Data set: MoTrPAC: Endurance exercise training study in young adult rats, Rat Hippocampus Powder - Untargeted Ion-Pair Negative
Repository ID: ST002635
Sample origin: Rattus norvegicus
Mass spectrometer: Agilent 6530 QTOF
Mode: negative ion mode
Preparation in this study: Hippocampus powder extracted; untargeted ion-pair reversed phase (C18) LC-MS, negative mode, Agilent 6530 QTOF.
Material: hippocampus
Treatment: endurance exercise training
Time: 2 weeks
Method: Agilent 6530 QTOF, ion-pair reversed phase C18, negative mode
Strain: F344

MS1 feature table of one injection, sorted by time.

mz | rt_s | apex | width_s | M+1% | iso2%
778.275 | 143 | 1.1e3 | 5 | - | -
723.094 | 143 | 1.1e3 | 6 | - | -
693.115 | 143 | 1.1e3 | 10 | - | -
827.214 | 143 | 1.1e3 | 7 | - | -
665.157 | 143 | 1.1e3 | 9 | - | -
478.142 | 144 | 3.6e3 | 13 | 23 | -
447.172 | 144 | 2.2e3 | 11 | - | -
572.100 | 144 | 1.9e3 | 14 | - | -
494.107 | 144 | 1.8e3 | 13 | - | -
647.183 | 144 | 1.8e3 | 10 | - | -
541.129 | 144 | 1.6e3 | 11 | - | -
555.234 | 144 | 1.6e3 | 8 | - | -
699.115 | 144 | 1.4e3 | 14 | - | -
694.205 | 144 | 1.2e3 | 9 | - | -
514.074 | 144 | 1.2e3 | 10 | - | -
612.049 | 144 | 1.1e3 | 14 | - | -
605.161 | 144 | 1.1e3 | 19 | - | -
244.065 | 145 | 3.7e3 | 11 | 17 | -
472.125 | 145 | 2.5e3 | 11 | - | -
540.044 | 145 | 2.4e3 | 12 | - | -
534.068 | 145 | 1.4e3 | 8 | - | -
725.176 | 145 | 1.4e3 | 7 | - | -
288.076 | 145 | 1.2e3 | 20 | - | -
100.934 | 145 | 1.1e3 | 11 | - | -
359.003 | 146 | 4.5e3 | 14 | - | -
509.113 | 146 | 2.7e3 | 12 | - | -
325.065 | 146 | 2.3e3 | 15 | - | -
423.034 | 146 | 2.2e3 | 10 | - | -
536.057 | 146 | 1.9e3 | 11 | - | -
416.017 | 146 | 1.8e3 | 15 | - | -
662.191 | 146 | 1.8e3 | 6 | - | -
342.987 | 146 | 1.5e3 | 10 | - | -
560.147 | 146 | 1.3e3 | 12 | - | -
443.001 | 146 | 1.2e3 | 8 | - | -
523.011 | 146 | 1.2e3 | 10 | - | -
676.132 | 146 | 1.1e3 | 7 | - | -
360.999 | 147 | 2.3e3 | 14 | - | -
576.110 | 147 | 2.1e3 | 9 | - | -
500.126 | 147 | 1.5e3 | 8 | - | -
588.065 | 147 | 1.3e3 | 9 | - | -
585.100 | 147 | 1.0e3 | 4 | - | -
441.006 | 148 | 2.8e3 | 9 | - | -
534.079 | 148 | 1.9e3 | 12 | - | -
543.050 | 148 | 1.8e3 | 12 | - | -
401.052 | 148 | 1.8e3 | 15 | - | -
370.080 | 148 | 1.8e3 | 24 | - | -
516.990 | 148 | 1.2e3 | 12 | - | -
538.995 | 148 | 1.2e3 | 14 | - | -
1079.942 | 149 | 2.0e3 | 15 | 41 | -
505.036 | 150 | 1.8e3 | 9 | - | -
134.047 | 150 | 1.5e3 | 6 | - | -
540.972 | 150 | 1.4e3 | 12 | - | -
483.053 | 150 | 1.2e3 | 9 | - | -
114.934 | 151 | 1.3e3 | 23 | - | -
556.971 | 152 | 1.7e3 | 14 | - | -
574.947 | 153 | 1.2e3 | 20 | - | -
638.972 | 153 | 1.1e3 | 16 | - | -
516.952 | 153 | 1.1e3 | 8 | - | -
216.854 | 154 | 2.3e3 | 27 | - | -
1038.934 | 158 | 1.7e3 | 67 | - | -
374.992 | 158 | 1.1e3 | 18 | - | -
130.944 | 162 | 1.6e3 | 9 | - | -
940.002 | 167 | 2.4e3 | 5 | 28 | -
982.012 | 180 | 1.6e3 | 29 | - | -
129.061 | 181 | 1.5e3 | 9 | - | -
141.017 | 184 | 1.2e3 | 8 | - | -
234.976 | 188 | 1.1e3 | 26 | - | -
456.994 | 190 | 1.2e3 | 13 | - | -
159.940 | 192 | 1.9e3 | 7 | - | -
529.926 | 193 | 1.1e3 | 13 | - | -
616.924 | 194 | 1.1e3 | 18 | 60 | -
474.968 | 196 | 1.7e3 | 9 | - | -
480.985 | 196 | 1.7e3 | 16 | - | -
592.938 | 198 | 1.3e3 | 15 | - | -
516.955 | 199 | 1.3e3 | 32 | - | -
574.960 | 199 | 1.1e3 | 13 | - | -
134.895 | 204 | 1.8e3 | 11 | - | -
498.983 | 204 | 1.2e3 | 36 | - | -
529.922 | 206 | 1.0e3 | 31 | - | -
102.976 | 209 | 1.2e3 | 33 | - | -
130.945 | 210 | 1.5e3 | 15 | - | -
463.013 | 210 | 1.0e3 | 24 | - | -
511.954 | 211 | 1.0e3 | 11 | - | -
425.062 | 212 | 2.6e3 | 4 | - | -
507.064 | 212 | 1.5e3 | 4 | - | -
557.136 | 212 | 1.2e3 | 9 | - | -
440.026 | 212 | 1.2e3 | 6 | - | -
267.074 | 213 | 4.2e3 | 6 | - | -
443.035 | 213 | 1.8e3 | 5 | - | -
535.155 | 214 | 5.0e3 | 6 | 44 | -
436.109 | 215 | 2.8e3 | 5 | 26 | -
353.028 | 218 | 1.9e3 | 20 | - | -
165.960 | 219 | 1.4e3 | 16 | - | -
201.981 | 220 | 5.5e3 | 18 | - | -
246.973 | 220 | 4.3e3 | 19 | - | -
133.924 | 221 | 1.7e3 | 13 | - | -
98.025 | 221 | 1.3e3 | 13 | - | -
347.018 | 221 | 1.2e3 | 11 | - | -
100.934 | 222 | 3.8e3 | 17 | - | -
227.961 | 223 | 3.7e3 | 19 | - | -
349.019 | 223 | 1.7e3 | 16 | - | -
346.011 | 224 | 2.0e3 | 15 | - | -
982.993 | 224 | 1.8e3 | 5 | - | -
1067.049 | 224 | 1.6e3 | 11 | - | -
128.036 | 225 | 5.3e3 | 9 | - | -
315.081 | 226 | 3.5e3 | 26 | 14 | -
293.100 | 226 | 1.6e3 | 10 | - | -
130.929 | 226 | 1.3e3 | 12 | - | -
247.974 | 227 | 1.5e3 | 19 | - | -
181.977 | 227 | 1.4e3 | 18 | - | -
243.976 | 228 | 1.7e3 | 18 | - | -
202.983 | 228 | 1.3e3 | 17 | - | -
216.962 | 230 | 2.2e3 | 18 | - | -
478.099 | 230 | 1.3e3 | 16 | - | -
185.972 | 231 | 1.4e3 | 19 | - | -
515.045 | 233 | 2.0e3 | 14 | - | -
678.063 | 233 | 1.4e3 | 14 | - | -
700.047 | 237 | 1.6e3 | 8 | 45 | -
722.028 | 237 | 1.2e3 | 7 | 62 | -
516.049 | 237 | 1.2e3 | 18 | - | -
718.019 | 237 | 1.0e3 | 13 | - | -
537.028 | 239 | 1.2e3 | 6 | - | -
429.139 | 241 | 1.1e3 | 13 | - | -
199.852 | 242 | 2.0e3 | 8 | - | -
216.854 | 242 | 1.6e3 | 11 | - | -
130.944 | 243 | 1.1e3 | 14 | - | -
116.929 | 244 | 4.9e3 | 9 | - | -
217.003 | 246 | 1.2e3 | 7 | - | -
159.941 | 246 | 1.0e3 | 8 | - | -
158.939 | 247 | 4.6e3 | 10 | - | -
683.112 | 248 | 1.1e3 | 8 | - | -
565.176 | 249 | 1.7e3 | 5 | - | -
1023.978 | 250 | 4.8e3 | 4 | 16 | -
1053.030 | 250 | 4.6e3 | 3 | 30 | -
1122.959 | 250 | 4.0e3 | 4 | - | -
1155.977 | 250 | 2.3e3 | 3 | - | -
1035.936 | 250 | 2.0e3 | 5 | - | -
698.213 | 250 | 1.7e3 | 4 | - | -
102.976 | 250 | 1.2e3 | 12 | - | -
415.123 | 251 | 1.9e3 | 3 | - | -
318.987 | 255 | 2.0e3 | 12 | - | -
442.069 | 255 | 1.3e3 | 15 | - | -
144.976 | 255 | 1.1e3 | 5 | - | -
100.933 | 256 | 3.8e3 | 9 | - | -
622.001 | 256 | 1.7e3 | 13 | - | -
472.999 | 256 | 1.3e3 | 15 | - | -
133.923 | 256 | 1.2e3 | 12 | - | -
436.053 | 257 | 4.7e3 | 11 | 25 | -
320.987 | 257 | 2.8e3 | 12 | - | -
88.040 | 257 | 1.6e3 | 6 | - | -
169.955 | 257 | 1.6e3 | 7 | - | -
636.965 | 257 | 1.5e3 | 8 | - | -
317.981 | 257 | 1.3e3 | 14 | - | -
637.972 | 257 | 1.0e3 | 8 | - | -
125.966 | 258 | 3.7e3 | 8 | - | -
639.974 | 258 | 1.1e3 | 12 | - | -
130.929 | 259 | 1.1e3 | 6 | - | -
303.014 | 260 | 1.2e3 | 18 | - | -
498.173 | 264 | 2.2e3 | 9 | - | -
365.135 | 267 | 1.9e3 | 13 | 21 | -
1041.043 | 272 | 1.0e3 | 19 | - | -
199.851 | 274 | 1.5e3 | 12 | - | -
1122.960 | 275 | 1.1e3 | 12 | 63 | -
117.929 | 275 | 1.1e3 | 11 | - | -
442.083 | 276 | 1.2e3 | 7 | 47 | -
116.929 | 278 | 5.3e3 | 54 | - | -
102.976 | 278 | 2.3e3 | 34 | - | -
118.925 | 285 | 2.1e3 | 5 | - | -
159.940 | 287 | 1.4e3 | 32 | - | -
940.001 | 287 | 1.2e3 | 76 | - | -
1079.942 | 290 | 2.0e3 | 11 | - | -
982.993 | 290 | 1.4e3 | 22 | - | -
511.951 | 294 | 1.1e3 | 33 | - | -
201.957 | 295 | 1.1e3 | 32 | - | -
620.140 | 295 | 1.0e3 | 5 | - | -
660.055 | 296 | 1.6e3 | 14 | - | -
619.051 | 297 | 1.1e3 | 10 | - | -
428.027 | 298 | 4.2e3 | 14 | 21 | -
529.924 | 298 | 1.8e3 | 19 | - | -
365.918 | 298 | 1.4e3 | 13 | - | -
997.189 | 298 | 1.3e3 | 11 | 41 | -
569.103 | 299 | 3.9e3 | 10 | 21 | -
603.041 | 299 | 1.6e3 | 8 | - | -
601.041 | 299 | 1.2e3 | 9 | - | -
975.208 | 300 | 3.2e3 | 10 | 38 | -
645.089 | 300 | 2.1e3 | 11 | 38 | -
634.154 | 300 | 1.4e3 | 18 | - | -
627.019 | 300 | 1.2e3 | 13 | - | -
130.945 | 302 | 2.3e3 | 25 | - | -
134.895 | 303 | 1.2e3 | 10 | - | -
657.946 | 303 | 1.0e3 | 21 | - | -
141.017 | 306 | 1.5e3 | 13 | - | -
762.212 | 307 | 1.2e3 | 6 | - | -
447.922 | 308 | 1.3e3 | 19 | - | -
217.003 | 314 | 1.4e3 | 41 | - | -
429.949 | 315 | 1.1e3 | 40 | - | -
558.991 | 316 | 1.4e3 | 8 | - | -
913.095 | 317 | 1.5e3 | 7 | 25 | -
446.057 | 318 | 2.8e3 | 9 | - | -
467.036 | 318 | 1.7e3 | 10 | - | -
